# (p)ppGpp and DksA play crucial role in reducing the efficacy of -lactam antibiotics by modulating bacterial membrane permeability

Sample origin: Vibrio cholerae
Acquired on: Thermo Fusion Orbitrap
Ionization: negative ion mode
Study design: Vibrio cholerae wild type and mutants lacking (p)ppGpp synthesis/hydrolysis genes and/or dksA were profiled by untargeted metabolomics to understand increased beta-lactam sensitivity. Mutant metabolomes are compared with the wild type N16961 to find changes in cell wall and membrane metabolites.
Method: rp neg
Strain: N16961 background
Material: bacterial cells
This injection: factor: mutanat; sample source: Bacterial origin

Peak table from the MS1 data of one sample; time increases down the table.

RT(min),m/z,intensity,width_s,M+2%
1.05,222.997,6.6e3,7,-
1.05,316.948,5.7e3,11,-
1.05,284.838,5.5e3,81,-
1.05,197.963,3.5e3,16,-
1.08,164.957,3.3e4,53,-
1.08,482.102,2.9e4,7,-
1.08,260.994,2.0e4,7,-
1.08,348.859,1.7e4,173,-
1.08,337.056,1.6e4,9,-
1.08,134.866,1.6e4,41,-
1.08,490.817,1.3e4,57,-
1.08,189.932,1.2e4,101,-
1.08,136.863,1.0e4,7,-
1.08,317.831,1.0e4,16,-
1.08,137.899,7.9e3,71,-
1.08,307.000,7.5e3,7,-
1.08,232.945,6.0e3,12,-
1.08,311.852,5.6e3,16,-
1.08,309.880,5.5e3,65,-
1.08,554.834,5.4e3,39,-
1.08,163.040,5.1e3,18,-
1.08,194.989,5.0e3,27,-
1.08,162.982,4.9e3,19,-
1.08,207.976,4.2e3,14,-
1.08,191.930,3.8e3,18,-
1.11,116.035,3.0e4,85,-
1.11,288.084,2.6e4,11,-
1.11,194.924,2.1e4,96,-
1.11,221.947,2.0e4,58,-
1.11,232.932,1.4e4,53,-
1.11,146.082,1.3e4,7,-
1.11,187.072,1.2e4,9,-
1.11,251.077,7.8e3,7,-
1.11,278.055,7.0e3,19,-
1.11,320.864,6.7e3,74,-
1.11,166.996,6.0e3,9,-
1.11,283.070,6.0e3,9,-
1.11,159.879,5.6e3,67,-
1.11,620.054,5.3e3,23,-
1.11,291.875,4.8e3,12,-
1.11,238.932,4.2e3,19,-
1.14,114.934,2.6e4,177,-
1.14,347.053,2.6e4,16,-
1.14,412.146,2.0e4,9,-
1.14,404.015,2.0e4,14,-
1.14,148.919,1.9e4,92,-
1.14,371.092,1.7e4,11,-
1.14,431.034,1.5e4,9,-
1.14,444.033,1.5e4,9,-
1.14,369.022,1.4e4,9,-
1.14,536.823,1.2e4,46,-
1.14,300.086,1.2e4,9,-
1.14,409.052,1.2e4,11,-
1.14,482.031,1.1e4,16,-
1.14,439.097,1.0e4,9,-
1.14,406.012,8.9e3,12,-
1.14,687.107,8.8e3,11,-
1.14,165.023,8.6e3,11,-
1.14,378.071,7.2e3,9,-
1.14,146.961,6.5e3,16,-
1.14,303.007,5.9e3,12,-
1.14,289.886,5.5e3,11,-
1.14,269.845,5.4e3,12,-
1.17,384.033,3.1e4,7,-
1.17,221.067,3.1e4,9,-
1.17,264.073,2.9e4,16,-
1.17,286.017,2.8e4,5,-
1.17,444.973,2.4e4,11,-
1.17,269.076,1.7e4,5,-
1.17,396.082,1.7e4,23,-
1.17,91.014,1.6e4,14,-
1.17,151.039,1.5e4,11,-
1.17,189.052,1.1e4,9,-
1.17,185.057,7.6e3,18,-
1.17,512.960,7.5e3,9,-
1.17,490.978,7.2e3,12,-
1.17,116.921,5.4e3,78,-
1.17,223.902,4.4e3,18,-
1.17,348.037,3.3e3,19,-
1.20,161.045,3.1e4,12,-
1.20,258.951,2.5e4,9,-
1.20,257.043,1.7e4,9,-
1.20,149.045,1.0e4,7,-
1.20,84.009,9.8e3,7,-
1.20,212.945,8.6e3,9,-
1.20,143.035,8.1e3,48,-
1.20,171.030,6.5e3,7,-
1.20,118.933,5.6e3,57,-
1.20,274.859,3.8e3,19,-
1.23,301.934,1.5e4,9,-
1.23,99.045,5.6e3,30,-
1.23,203.005,5.5e3,7,-
1.26,231.968,3.2e4,7,-
1.26,283.929,2.8e4,11,-
1.26,218.982,2.5e4,11,-
1.26,188.949,2.4e4,11,-
1.26,223.918,2.3e4,11,-
1.26,204.993,2.2e4,11,-
1.26,190.950,1.9e4,7,-
1.26,229.952,1.8e4,7,-
1.26,189.957,1.5e4,7,-
1.26,224.999,1.3e4,7,-
1.26,148.980,1.3e4,9,-
1.26,273.901,1.1e4,7,-
1.26,203.014,1.1e4,7,-
1.26,208.983,1.1e4,7,-
1.26,178.920,1.0e4,7,-
1.26,176.998,1.0e4,12,-
1.26,299.955,9.2e3,7,-
1.26,231.952,8.5e3,7,-
1.26,217.883,8.3e3,9,-
1.26,254.976,7.6e3,7,-
1.26,172.986,7.5e3,7,-
1.26,369.922,7.4e3,12,-
1.26,292.987,6.7e3,7,-
1.26,258.937,6.2e3,7,-
1.26,192.945,5.9e3,7,-
1.26,169.899,4.7e3,7,-
1.26,351.917,4.5e3,7,-
1.26,141.019,3.8e3,18,-
1.26,438.584,3.6e3,30,-
1.29,234.062,2.2e4,16,-
1.29,171.947,1.3e4,9,-
1.29,250.937,1.1e4,7,-
1.29,458.070,9.4e3,9,-
1.29,286.970,8.8e3,7,-
1.29,136.863,8.5e3,9,-
1.29,118.051,7.5e3,14,-
1.29,209.935,7.2e3,12,-
1.29,256.937,6.1e3,7,-
1.29,135.030,5.7e3,16,-
1.29,232.945,5.5e3,30,-
1.29,240.909,5.0e3,11,-
1.29,218.067,4.6e3,12,-
1.29,159.860,4.5e3,7,-
1.29,359.996,3.7e3,9,-
1.32,99.926,1.4e4,131,-
1.32,168.836,5.4e3,19,-
1.35,148.044,2.9e4,9,-
1.35,216.031,1.6e4,9,-
1.35,292.966,1.6e4,9,-
1.35,700.078,1.2e4,11,-
1.35,191.855,1.1e4,30,-
1.35,123.946,1.1e4,127,-
1.35,141.868,9.0e3,46,-
1.35,148.939,8.1e3,65,-
1.35,325.089,8.1e3,7,-
1.35,293.974,6.9e3,7,-
1.35,378.071,4.8e3,11,-
1.35,172.830,3.8e3,16,-
1.35,169.087,3.2e3,21,-
1.38,137.036,3.3e4,18,-
1.38,179.983,3.2e4,9,-
1.38,308.958,1.5e4,9,-
1.38,197.890,1.4e4,28,-
1.38,221.950,1.4e4,7,-
1.38,333.982,1.4e4,9,-
1.38,240.924,1.3e4,9,-
1.38,249.055,1.3e4,12,-
1.38,286.861,1.3e4,7,-
1.38,250.953,1.2e4,9,-
1.38,232.008,1.1e4,7,-
1.38,181.980,1.1e4,9,-
1.38,136.863,9.3e3,12,-
1.38,335.943,8.2e3,7,-
1.38,264.900,7.5e3,7,-
1.38,319.970,7.0e3,7,-
1.38,246.865,7.0e3,19,-
1.38,261.942,4.6e3,16,-
1.38,85.029,4.6e3,30,-
1.38,316.930,4.3e3,7,-
1.38,171.103,4.2e3,23,-
1.41,284.958,2.8e4,9,-
1.41,269.956,2.6e4,9,-
1.41,294.892,2.5e4,9,-
1.41,267.955,2.5e4,9,-
1.41,251.983,2.2e4,9,-
1.41,258.000,2.2e4,9,-
1.41,216.877,1.8e4,27,-
1.41,256.004,1.6e4,7,-
1.41,302.924,1.6e4,9,-
1.41,380.940,1.6e4,9,-
1.41,352.907,1.5e4,9,-
1.41,362.935,1.4e4,9,-
1.41,303.936,1.2e4,9,-
1.41,283.999,1.1e4,7,-
1.41,166.051,1.1e4,12,-
1.41,247.897,9.8e3,7,-
1.41,271.951,9.7e3,9,-
1.41,274.917,9.2e3,7,-
1.41,308.099,8.7e3,14,-
1.41,325.987,8.6e3,7,-
1.41,282.841,8.4e3,28,-
1.41,224.909,8.2e3,21,-
1.41,286.946,7.4e3,7,-
1.41,346.872,6.9e3,7,-
1.41,143.865,5.6e3,46,-
1.41,337.943,5.5e3,7,-
1.41,214.893,5.3e3,81,-
1.41,188.861,3.6e3,12,-
